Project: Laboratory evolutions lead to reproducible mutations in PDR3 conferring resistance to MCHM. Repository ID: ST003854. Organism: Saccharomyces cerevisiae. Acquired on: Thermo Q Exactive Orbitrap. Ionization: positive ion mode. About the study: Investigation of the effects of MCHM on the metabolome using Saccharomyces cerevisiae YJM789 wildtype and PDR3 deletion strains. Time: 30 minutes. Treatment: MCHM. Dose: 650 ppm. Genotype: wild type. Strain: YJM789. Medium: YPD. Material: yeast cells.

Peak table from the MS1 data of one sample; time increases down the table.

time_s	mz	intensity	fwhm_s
113	390.187	9.6e5	4
113	493.238	7.8e5	6
113	442.229	7.6e5	3
113	374.204	6.0e5	8
113	110.522	5.9e5	8
113	571.266	5.7e5	3
113	336.311	5.6e5	35
113	540.278	4.5e5	3
113	278.124	4.1e5	6
113	82.053	2.8e5	11
113	380.337	2.6e5	33
113	547.400	2.2e5	10
114	317.182	2.6e6	4
114	337.149	2.3e6	3
114	240.096	1.8e6	3
114	446.224	1.3e6	4
114	255.109	6.5e5	3
114	357.188	5.0e5	4
114	395.156	4.9e5	5
114	256.069	3.4e5	3
114	433.212	3.2e5	8
114	515.283	3.2e5	3
114	286.140	2.8e5	6
114	371.193	1.5e5	4
115	262.140	2.8e6	5
115	188.035	2.0e6	2
115	183.113	1.5e6	2
115	83.058	9.0e5	17
115	375.213	4.3e5	3
115	549.265	3.9e5	7
115	554.294	3.7e5	3
115	83.072	2.5e5	6
115	83.068	1.1e5	5
115	149.027	3.1e6	4
115	106.046	2.2e6	3
115	108.055	2.1e6	3
115	499.288	1.9e6	3
115	229.119	1.9e6	3
115	469.241	1.7e6	3
115	75.056	1.4e6	3
